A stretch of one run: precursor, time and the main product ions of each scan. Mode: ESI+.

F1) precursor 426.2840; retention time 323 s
100.1163 39
114.0893 91
114.0964 100
128.0728 22
155.1296 46
162.1239 31
196.1687 42
209.1675 41
210.1481 79
210.1588 37
213.1875 27
219.1669 24
220.1860 22
268.2132 35

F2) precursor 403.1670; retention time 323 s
114.0895 80
207.0638 63
215.0871 90
225.1000 74
259.1152 58
273.1277 55
287.1460 65
289.1506 61
303.1408 100
303.1711 84
317.1590 83
322.2049 84
331.1832 67
339.2305 57

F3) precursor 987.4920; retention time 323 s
249.1487 6
449.3119 4
455.3139 5
455.3375 3
467.3165 13
468.3229 2
485.3202 5
485.3426 7
486.3282 5
487.3441 3
503.3385 100
504.3413 28

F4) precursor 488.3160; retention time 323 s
89.0616 79
103.0790 19
133.0862 100
133.0963 41
134.0882 19
147.1001 22
161.1156 15
207.0734 25
232.1199 15
244.1604 20
331.7597 17
405.3049 18
466.3099 19
488.3128 16

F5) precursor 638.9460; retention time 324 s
228.1618 68
230.0891 45
269.1813 54
337.2166 100
446.8625 50
489.2028 69
494.3934 52
566.9249 99
573.9227 83
582.9214 49
615.2314 46
630.4442 42
630.4635 66
631.4380 44

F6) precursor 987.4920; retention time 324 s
249.1526 3
305.0884 3
449.2986 4
456.3281 3
467.3159 10
485.3184 8
485.3410 7
486.3289 3
503.3406 100
504.3394 13
504.3602 3
643.3563 6
933.5569 4
979.4631 3

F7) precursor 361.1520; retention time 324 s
114.0971 55
154.0875 30
159.0756 23
179.0881 27
196.0951 24
201.0450 26
236.1640 29
262.1461 59
279.1755 36
280.1913 93
289.0382 31
321.1563 23
321.1703 100
344.2684 34

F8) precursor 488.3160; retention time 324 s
67.0618 21
89.0584 53
89.0634 28
101.0610 27
103.0752 46
103.0808 24
133.0850 100
147.1010 92
161.1196 48
177.1130 29
223.1500 27
292.1630 20
470.3102 32
470.8193 23

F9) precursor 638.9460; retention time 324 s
207.0679 84
210.1469 58
228.1578 50
241.1578 69
270.0846 94
336.2294 62
453.3469 97
501.3784 100
545.3496 54
566.9194 63
585.3687 55
599.8171 50
601.2422 61
622.4324 51

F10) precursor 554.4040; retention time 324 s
114.0897 30
114.0955 23
228.1649 80
330.2131 21
340.2617 35
341.2419 78
357.2832 43
410.3392 95
423.3275 23
424.3312 21
427.3615 24
454.3237 48
489.8334 26
537.3994 100

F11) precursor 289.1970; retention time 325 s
82.0671 3
107.0591 5
125.0725 99
126.0791 5
144.0900 4
150.1277 3
190.1230 43
191.1269 7
192.1385 8
192.1510 3
207.0836 5
207.1513 100
208.1480 4
208.1591 12

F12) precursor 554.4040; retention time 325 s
114.0909 38
144.1027 29
184.1711 24
198.1503 28
228.1627 100
322.2531 23
341.2413 59
368.2896 22
410.3268 27
410.3412 41
424.3211 28
454.3264 52
490.3127 27
537.4001 100

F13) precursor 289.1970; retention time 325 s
80.0518 3
97.0825 4
107.0617 10
109.0642 3
118.0650 2
125.0727 80
189.1395 4
190.1226 42
191.1259 4
192.0929 2
192.1408 8
207.1510 100
208.1569 8
209.1177 3

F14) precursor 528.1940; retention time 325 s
91.0379 47
91.0430 18
121.0493 95
139.0573 15
139.0648 11
151.0612 100
169.0770 11
181.0700 52
211.0782 38
211.0908 23
241.0925 27
494.2662 22
494.7672 32
511.1843 10

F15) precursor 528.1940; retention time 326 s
61.0309 14
91.0406 27
114.0942 8
121.0499 80
121.0592 15
139.0590 17
151.0601 100
169.0757 9
181.0715 63
211.0800 47
241.0923 14
494.2674 16
494.7723 22
495.2689 7

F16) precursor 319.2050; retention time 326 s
100.1114 14
110.0613 7
111.0701 8
155.0823 14
163.1333 11
165.0762 9
174.1356 7
192.1404 100
193.1410 10
219.1525 18
232.1727 9
237.0963 11
237.1629 44
238.1636 11

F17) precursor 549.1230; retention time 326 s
112.1143 100
113.1097 49
127.0501 82
149.0304 51
166.1306 54
239.1543 43
253.1839 89
331.1417 49
337.2106 46
339.2447 57
341.2579 59
439.2642 57
450.1726 84
461.2173 63

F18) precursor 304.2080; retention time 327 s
123.0553 18
205.1337 100
206.1380 11
206.1513 3

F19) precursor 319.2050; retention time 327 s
100.1138 14
105.0752 7
110.0644 11
114.0978 14
148.1236 7
174.1257 6
192.1402 100
219.1482 8
219.1588 17
222.1578 12
237.1654 12
237.1782 12
264.1846 8
279.1370 8

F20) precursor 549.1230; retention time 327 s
135.0463 28
336.0289 28
398.1072 25
414.2713 29
436.3198 24
449.2816 26
476.3296 100
477.8151 22
477.8475 34
528.0978 43
531.2245 29
531.3852 28
532.3104 25
532.3292 39

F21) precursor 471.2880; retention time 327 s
89.0618 100
89.0679 44
90.0719 25
133.0856 89
147.0975 28
215.1165 34
221.1399 27
279.2232 25
285.2398 33
285.7137 31
295.7125 59
307.0737 22
375.2468 26
411.1104 40

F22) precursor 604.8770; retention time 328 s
133.0909 100
207.0675 61
233.0994 94
307.1697 62
313.2669 54
403.1843 58
432.8311 75
437.8537 81
456.1483 69
478.2573 54
523.1675 58
528.6353 56
540.8537 58
540.8708 68

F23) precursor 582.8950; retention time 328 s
114.0900 92
210.1528 43
228.1616 55
268.2132 46
275.2137 53
325.2592 54
358.2774 43
373.1915 53
381.2987 44
411.2351 44
453.8370 45
454.3345 100
510.3824 40
510.8772 68

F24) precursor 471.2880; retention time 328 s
89.0603 100
112.1171 53
129.0526 33
133.0858 93
147.1049 43
182.1547 46
207.0736 48
213.1724 38
244.2032 35
277.0671 69
277.0782 43
309.2213 31
389.1683 31
395.8223 31

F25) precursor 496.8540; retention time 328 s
114.0946 100
196.1681 30
210.1524 41
212.1735 21
227.1804 22
268.2128 40
279.2099 24
284.2205 28
324.2702 20
326.2845 19
333.2746 53
397.3037 21
479.2587 20
488.7650 21

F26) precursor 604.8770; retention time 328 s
89.0637 69
97.0321 55
133.0834 44
232.1534 45
249.2049 46
400.1166 53
418.2178 86
456.7159 64
462.8433 42
534.7023 51
535.1201 92
541.3809 72
554.6524 42
587.3281 100

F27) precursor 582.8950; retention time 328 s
114.0967 38
210.1471 28
227.1876 25
228.1611 43
342.2527 27
381.2984 61
397.2905 46
453.8284 30
454.3462 48
508.3994 25
510.3768 100
510.8832 28
511.3993 26
523.4620 27

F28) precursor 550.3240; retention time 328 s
129.0598 52
139.0772 42
149.0334 37
277.1129 40
288.1566 54
298.1287 48
318.1993 37
436.3053 62
436.3203 100
451.1964 35
454.8040 58
490.1214 40
512.1955 35
533.1460 35

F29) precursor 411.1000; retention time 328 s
112.1129 24
114.0891 13
114.0946 20
129.0588 10
157.0532 17
197.0412 46
210.1468 19
211.1111 16
215.0905 43
215.1018 24
228.1618 9
237.0745 100
325.0428 14
393.1852 10

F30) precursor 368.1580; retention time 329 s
112.1106 28
114.0919 26
124.0831 27
138.0553 77
139.0629 20
163.0410 44
235.1340 20
254.0901 22
285.1018 100
285.1135 21
286.1002 42
286.1151 77
287.1165 27
332.1976 21

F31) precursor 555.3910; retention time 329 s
114.0992 46
184.1334 30
228.1601 54
228.1703 28
241.1933 40
311.2388 37
341.2439 44
389.7896 45
410.3347 36
424.3252 39
454.3335 42
537.3986 69
537.4168 74
555.3948 100

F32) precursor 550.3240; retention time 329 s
114.0919 49
276.7402 100
301.1144 38
322.1570 51
322.7574 47
328.1041 39
358.2687 38
404.2733 50
407.7037 41
422.2921 47
436.3148 96
465.7208 52
532.2894 39
532.3325 55

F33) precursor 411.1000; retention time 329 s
114.0936 36
114.1013 14
129.0561 10
157.0482 24
172.0759 10
197.0430 44
210.1490 28
215.0963 50
215.1070 36
228.1614 21
237.0751 100
237.0907 19
291.1812 13
325.0443 12

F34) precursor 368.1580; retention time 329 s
86.0625 19
112.1161 29
114.0898 24
114.0975 39
138.0508 20
138.0577 40
152.0686 30
210.1500 23
270.0847 21
271.1083 32
285.0938 39
286.1010 54
286.1102 100
286.1450 55

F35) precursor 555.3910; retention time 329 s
114.0910 68
265.1071 27
314.2813 87
326.3016 22
341.2409 69
342.2586 36
370.1544 25
410.3385 61
424.3221 39
445.3511 22
453.3486 25
454.3260 29
511.2838 25
537.4064 100

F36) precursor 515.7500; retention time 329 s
87.0438 39
108.0862 37
134.0980 38
203.1363 39
207.0693 46
265.1561 46
288.1436 62
290.1791 44
393.1573 69
417.2041 46
451.3355 36
462.3566 42
498.1741 49
498.2730 100

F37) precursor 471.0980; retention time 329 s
89.0649 56
114.0963 65
129.0526 74
133.0846 99
147.1141 50
272.1433 47
277.0688 86
353.1785 61
383.1049 65
406.2661 76
409.1725 100
426.1570 47
426.2085 52
454.3492 49

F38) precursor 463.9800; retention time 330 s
111.0475 51
114.0900 100
114.1017 63
117.0781 43
126.0931 39
128.0734 39
182.1560 38
196.1693 38
211.0374 39
276.7323 49
336.2625 39
364.2459 36
405.1991 37
428.2506 39

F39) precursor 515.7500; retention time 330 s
80.0563 58
207.0338 55
242.1305 54
310.7547 61
312.1772 100
346.0307 63
358.1505 60
458.2366 54
472.1732 56
475.7963 63
494.7573 71
499.3141 59
502.9083 86
506.5659 60

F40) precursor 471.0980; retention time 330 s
89.0552 58
89.0630 97
112.1110 50
133.0858 100
147.0990 50
207.0655 56
209.1610 50
215.1496 75
277.0727 83
338.2491 51
395.2979 75
453.3367 61
454.2586 93
471.0933 50

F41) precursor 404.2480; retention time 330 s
112.1156 6
114.0924 4
148.1238 3
246.1525 3
286.1810 5
304.1461 6
304.1914 21
322.1146 4
322.2034 100
323.2025 6
323.2202 3
340.7411 3
346.1570 3
404.2454 8

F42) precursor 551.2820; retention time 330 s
107.0538 64
149.1357 66
227.1785 60
270.0889 53
276.7374 55
287.1077 76
309.7141 60
364.1578 50
437.3345 63
440.2933 51
477.3197 59
505.1599 51
517.2883 58
533.3082 100

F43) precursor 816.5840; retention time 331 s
145.1127 1
172.1345 1
391.2104 1
415.1862 1
453.3382 1
612.1769 1
656.8239 1
660.2702 1
685.3434 1
685.7468 1
720.2514 1
799.3336 2
808.2942 1
816.5923 100

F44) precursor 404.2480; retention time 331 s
112.1192 10
114.0886 5
285.1891 4
294.1971 8
294.2539 4
303.2173 7
304.1530 10
304.1890 18
306.0815 4
307.1171 7
322.2033 100
323.2031 18
387.0575 4
404.2453 32

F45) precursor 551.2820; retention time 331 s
112.0753 43
207.0622 47
281.1656 46
282.2463 45
313.2197 50
333.1544 45
437.3327 50
471.3376 39
479.2885 86
497.2697 42
516.7880 100
517.2794 97
523.2803 92
537.3305 39

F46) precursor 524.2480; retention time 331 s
112.1132 66
114.0933 48
210.1525 44
228.1583 56
249.1676 41
255.2136 41
305.1760 41
307.1974 54
341.1042 56
427.1945 48
442.1728 44
452.7922 41
494.7704 100
495.2773 44

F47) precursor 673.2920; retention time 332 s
228.1603 47
244.1461 79
283.0789 82
332.1551 35
341.8064 40
354.1161 100
356.1117 45
393.2381 52
446.7182 61
486.1360 38
525.2803 63
525.3057 61
626.3407 62
631.0572 70

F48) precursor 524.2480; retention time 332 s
157.1056 48
207.0616 89
210.1435 86
242.1502 62
272.1164 48
274.1729 79
275.2163 55
279.2023 50
371.7688 100
424.8140 54
452.3542 72
496.2498 52
496.8970 49
507.3481 86

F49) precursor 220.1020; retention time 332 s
55.0565 5
77.0434 8
84.0960 3
93.0319 6
95.0507 15
96.0536 6
120.0497 3
121.0278 100
128.0675 3
132.0928 4
138.0547 26
138.0635 6
139.1251 5
163.1186 4

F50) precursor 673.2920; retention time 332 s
191.1163 41
285.1396 47
307.1701 50
446.1288 99
464.2415 43
486.1829 46
488.2959 42
495.2841 51
525.3012 61
526.2900 42
549.1754 57
618.7881 100
651.3998 48
654.3661 44

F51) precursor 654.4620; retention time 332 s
209.1665 8
210.1462 15
337.2230 16
354.2404 11
355.2419 15
397.3179 9
411.2966 12
510.3885 9
510.4014 16
527.4146 10
636.4689 100
637.4384 22
637.4636 36
638.4602 28

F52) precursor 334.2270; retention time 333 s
113.1102 8
114.0922 100
139.0464 7
141.1109 9
145.0992 7
182.1518 10
182.1641 10
205.9969 12
210.1491 7
210.1721 7
253.1145 7
300.1970 9
304.2385 9
323.2430 12

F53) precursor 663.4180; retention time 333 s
103.0812 50
215.0975 39
269.0890 37
298.2242 52
447.2642 40
500.0183 49
549.1830 50
562.7838 57
568.3182 100
571.2221 51
606.9019 53
623.1600 40
645.4384 43
646.2494 50

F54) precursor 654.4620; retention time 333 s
210.1483 11
228.1656 17
336.2409 10
354.2426 10
411.2827 19
453.3446 10
510.3905 26
571.6848 19
636.4738 100
637.4492 41
637.4709 49
637.4980 16
638.4395 21
638.4670 14

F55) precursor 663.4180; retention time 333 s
58.0339 69
305.1501 66
370.2511 73
391.1911 61
396.2387 69
490.2762 67
549.7253 100
555.3560 67
566.3840 75
582.1388 82
591.4119 78
603.2774 67
646.2935 66
646.3323 75

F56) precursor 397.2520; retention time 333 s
100.1108 31
112.1120 27
113.1086 39
114.0931 100
137.0623 24
223.1106 40
272.2002 20
277.0676 24
277.0888 34
279.2174 25
338.0863 21
340.2986 19
367.1162 36
378.3215 20

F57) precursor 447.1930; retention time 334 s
100.1107 43
112.1173 56
114.0900 100
114.1002 57
120.0839 30
128.0820 37
227.1812 34
265.1094 65
326.2842 33
331.1286 32
347.1636 34
361.1877 31
389.2131 30
401.1164 30

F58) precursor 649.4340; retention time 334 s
228.1599 48
323.0587 55
416.1730 42
455.3333 66
520.8868 100
521.3556 72
577.8948 60
578.4398 63
584.4243 47
587.4579 58
628.9000 44
631.3586 73
641.4316 46
641.4526 99

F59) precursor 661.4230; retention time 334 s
273.1500 53
288.1537 76
441.1911 86
443.1274 46
457.3015 40
512.2245 41
601.7485 45
610.0168 100
625.2457 54
632.1971 76
643.3477 61
644.2904 52
645.2595 44
653.4748 48

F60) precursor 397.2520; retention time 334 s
100.1120 23
103.0791 22
107.0557 17
114.0937 100
165.1194 25
166.1229 23
196.1709 32
209.1623 19
247.0835 19
277.0910 22
309.2083 19
316.1898 17
337.1270 25
367.1291 24

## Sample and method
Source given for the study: cover crops
Preparation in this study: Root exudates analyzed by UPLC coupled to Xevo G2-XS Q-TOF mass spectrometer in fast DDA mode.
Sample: material: root exudate
Dataset: CoverCrop RootExudates LCMS/MS DDA
MassIVE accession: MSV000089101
